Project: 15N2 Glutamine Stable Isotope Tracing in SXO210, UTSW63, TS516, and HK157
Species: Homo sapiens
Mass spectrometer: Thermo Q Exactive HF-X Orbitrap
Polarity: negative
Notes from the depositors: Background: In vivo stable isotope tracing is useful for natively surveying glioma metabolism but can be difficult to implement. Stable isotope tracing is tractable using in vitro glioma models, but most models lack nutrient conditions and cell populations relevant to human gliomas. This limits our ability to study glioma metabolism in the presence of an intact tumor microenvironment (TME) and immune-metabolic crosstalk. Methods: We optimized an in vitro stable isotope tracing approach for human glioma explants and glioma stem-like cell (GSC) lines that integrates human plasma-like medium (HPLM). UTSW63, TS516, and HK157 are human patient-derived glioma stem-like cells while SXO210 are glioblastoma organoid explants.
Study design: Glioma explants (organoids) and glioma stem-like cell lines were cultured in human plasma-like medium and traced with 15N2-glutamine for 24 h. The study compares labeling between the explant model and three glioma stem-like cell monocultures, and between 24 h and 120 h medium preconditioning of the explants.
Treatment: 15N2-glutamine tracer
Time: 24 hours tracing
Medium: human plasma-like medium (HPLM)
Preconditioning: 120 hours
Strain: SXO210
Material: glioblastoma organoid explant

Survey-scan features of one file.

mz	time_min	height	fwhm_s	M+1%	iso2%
588.076	10.39	5.6e4	10	-	-
174.955	10.41	2.3e5	43	-	-
344.959	10.41	6.6e4	16	-	-
165.027	10.43	2.9e5	10	-	-
286.912	10.43	1.3e5	13	-	-
235.954	10.43	9.3e4	33	-	-
302.891	10.43	6.6e4	44	-	-
237.125	10.43	6.2e4	18	-	-
208.935	10.45	5.2e5	51	-	-
165.011	10.45	2.4e5	12	-	-
265.048	10.45	7.7e4	7	-	-
166.028	10.45	6.8e4	24	-	-
238.109	10.45	5.6e4	12	-	-
121.055	10.47	4.3e5	10	-	-
173.958	10.47	3.2e5	45	-	-
155.038	10.47	6.9e4	42	-	-
215.056	10.47	6.8e4	14	-	-
340.924	10.49	1.7e5	52	-	-
282.958	10.49	6.0e4	23	-	-
112.040	10.49	5.7e4	21	-	-
165.001	10.51	2.1e5	16	-	-
246.981	10.51	1.4e5	47	-	-
95.986	10.51	5.9e4	62	-	-
158.009	10.53	2.1e5	12	-	-
94.993	10.53	1.4e5	22	-	-
233.924	10.53	8.1e4	55	-	-
196.065	10.53	7.9e4	40	-	-
380.906	10.53	6.9e4	35	-	-
156.994	10.53	6.6e4	30	-	-
158.127	10.53	5.9e4	24	-	-
328.985	10.53	5.8e4	13	-	-
121.054	10.54	3.7e5	6	-	-
203.056	10.54	2.8e5	10	-	-
165.031	10.54	2.6e5	7	-	-
165.029	10.54	2.4e5	6	-	-
209.976	10.54	8.3e4	10	-	-
185.082	10.54	7.5e4	67	-	-
292.946	10.54	7.1e4	14	-	-
164.036	10.54	6.6e4	44	-	-
116.072	10.54	6.5e4	23	-	-
340.931	10.54	5.5e4	8	-	-
210.972	10.56	2.8e5	10	-	-
86.025	10.56	1.1e5	22	-	-
84.009	10.56	7.6e4	17	-	-
137.036	10.56	7.4e4	14	-	-
185.046	10.56	7.2e4	10	-	-
192.955	10.56	6.4e4	8	-	-
170.977	10.56	6.4e4	8	-	-
303.084	10.58	2.6e5	6	-	-
99.009	10.58	1.0e5	22	-	-
337.898	10.58	7.9e4	38	-	-
396.866	10.58	6.1e4	21	-	-
71.014	10.58	5.8e4	50	-	-
288.950	10.60	5.5e5	12	-	-
261.073	10.60	3.0e5	12	-	-
165.033	10.60	2.5e5	10	-	-
287.954	10.60	1.8e5	13	-	-
366.927	10.60	1.7e5	7	-	-
94.994	10.60	1.4e5	6	-	-
350.861	10.60	1.2e5	10	-	-
282.948	10.60	1.2e5	12	-	-
119.060	10.60	1.1e5	17	-	-
289.950	10.60	1.0e5	10	-	-
119.032	10.60	1.0e5	21	-	-
200.986	10.62	1.0e6	9	8	-
291.084	10.62	8.8e5	8	-	-
96.978	10.62	4.9e5	8	-	-
348.903	10.62	4.3e5	7	18	-
112.999	10.62	2.9e5	284	-	-
216.919	10.62	2.4e5	10	-	-
97.960	10.62	2.1e5	8	-	-
98.964	10.62	2.0e5	7	-	-
401.051	10.62	1.4e5	5	-	-
254.866	10.62	9.6e4	8	-	-
358.851	10.62	8.6e4	6	-	-
96.965	10.62	7.9e4	6	-	-
109.942	10.62	7.0e4	18	-	-
308.048	10.62	6.5e4	9	-	-
174.937	10.64	1.1e6	7	-	-
216.909	10.64	8.3e5	7	-	-
389.051	10.64	5.2e5	5	-	-
210.008	10.64	3.0e5	10	-	-
330.892	10.64	2.9e5	6	-	-
359.041	10.64	2.6e5	5	-	-
232.884	10.64	2.4e5	7	-	-
254.911	10.64	2.3e5	6	-	-
134.916	10.64	2.0e5	7	-	-
218.945	10.64	1.9e5	7	-	-
178.963	10.64	1.9e5	12	-	-
253.915	10.64	1.8e5	6	-	-
276.847	10.64	1.8e5	8	-	-
260.874	10.64	1.7e5	8	-	-
238.892	10.64	1.5e5	7	-	-
271.925	10.64	1.3e5	6	-	-
284.969	10.64	8.6e4	9	-	-
225.062	10.64	5.8e4	73	-	-
238.901	10.64	5.6e4	9	-	-
135.945	10.66	7.6e5	360	-	-
118.942	10.66	5.4e5	9	-	-
387.036	10.66	3.1e5	6	-	-
77.040	10.66	2.3e5	5	-	-
79.957	10.66	2.1e5	10	-	-
90.971	10.66	1.2e5	28	-	-
272.922	10.66	1.2e5	8	-	-
298.922	10.66	9.9e4	15	-	-
292.822	10.66	8.7e4	7	-	-
374.825	10.66	6.6e4	7	-	-
426.880	10.66	5.9e4	6	-	-
343.995	10.68	3.7e5	14	-	-
200.945	10.68	2.5e5	12	-	-
121.022	10.68	9.2e4	23	-	-
165.007	10.70	2.9e5	10	-	-
273.883	10.70	1.6e5	12	-	-
140.966	10.70	9.4e4	8	-	-
247.057	10.70	9.3e4	8	-	-
312.894	10.70	7.5e4	12	-	-
180.981	10.70	7.4e4	18	-	-
153.031	10.70	7.1e4	17	-	-
139.938	10.70	6.6e4	32	-	-
168.990	10.70	6.4e4	16	-	-
271.057	10.72	5.4e5	7	14	-
265.148	10.72	2.4e5	62	-	-
96.009	10.72	1.2e5	29	-	-
92.975	10.72	8.8e4	9	-	-
335.902	10.72	8.8e4	27	-	-
187.098	10.72	8.0e4	39	-	-
407.902	10.72	7.5e4	25	-	-
408.900	10.72	5.8e4	17	-	-
209.022	10.74	6.3e4	6	-	-
238.109	10.76	8.7e4	21	-	-
197.958	10.76	6.1e4	29	-	-
247.023	10.77	5.7e4	29	-	-
192.955	10.77	5.5e4	25	-	-
165.058	10.79	1.1e6	8	-	-
121.054	10.79	3.1e5	12	-	-
165.036	10.79	2.0e5	23	-	-
89.026	10.79	8.4e4	5	-	-
238.994	10.79	7.3e4	12	-	-
114.936	10.81	1.9e5	36	-	-
157.087	10.81	1.6e5	141	-	-
416.962	10.81	1.3e5	58	-	-
139.976	10.81	8.0e4	23	-	-
173.958	10.83	3.7e5	39	-	-
165.008	10.83	2.6e5	8	-	-
94.993	10.83	1.8e5	15	-	-
165.041	10.83	1.2e5	16	-	-
123.036	10.83	8.1e4	9	-	-
165.028	10.85	2.7e5	8	-	-
233.979	10.85	7.3e4	32	-	-
161.046	10.85	7.1e4	33	-	-
164.462	10.85	5.8e4	23	-	-
124.007	10.87	2.6e5	37	-	-
164.012	10.87	2.0e5	92	-	-
165.984	10.87	1.1e5	25	-	-
368.920	10.87	5.9e4	9	-	-
279.055	10.87	5.8e4	8	-	-
204.971	10.89	1.1e5	111	-	-
233.924	10.89	9.0e4	28	-	-
204.913	10.89	8.2e4	23	-	-
298.932	10.89	7.1e4	54	-	-
164.463	10.89	7.0e4	10	-	-
77.040	10.91	2.8e5	16	-	-
99.009	10.91	9.3e4	7	-	-
214.969	10.91	9.2e4	12	-	-
165.578	10.91	7.8e4	9	-	-
113.061	10.91	7.5e4	10	-	-
248.058	10.91	5.8e4	21	-	-
456.858	10.91	5.6e4	36	-	-
208.935	10.93	5.2e5	57	-	-
210.932	10.93	2.1e5	57	-	-
178.973	10.93	1.7e5	42	-	-
262.955	10.93	1.6e5	88	-	-
121.039	10.93	1.3e5	6	-	-
100.004	10.93	1.0e5	17	-	-
328.059	10.93	7.3e4	17	-	-
166.027	10.93	7.1e4	8	-	-
163.004	10.93	6.4e4	8	-	-
108.022	10.93	6.1e4	63	-	-
121.005	10.95	3.4e5	29	-	-
96.977	10.95	1.0e5	16	-	-
166.019	10.95	8.3e4	12	-	-
87.047	10.95	7.8e4	36	-	-
116.072	10.95	7.2e4	35	-	-
149.945	10.95	7.1e4	39	-	-
147.030	10.95	6.5e4	24	-	-
259.921	10.95	6.4e4	58	-	-
140.035	10.95	6.0e4	30	-	-
124.004	10.95	5.9e4	44	-	-
232.979	10.97	5.0e5	80	-	-
165.032	10.97	2.9e5	14	-	-
215.056	10.97	1.2e5	8	-	-
360.932	10.97	6.7e4	20	-	-
174.955	10.99	2.0e5	42	-	-
99.009	10.99	1.1e5	9	-	-
417.038	10.99	6.4e4	8	-	-
209.934	10.99	6.4e4	38	-	-
77.040	11.01	2.7e5	7	-	-
165.036	11.01	2.1e5	23	-	-
166.024	11.01	1.5e5	5	-	-
127.001	11.01	8.8e4	21	-	-
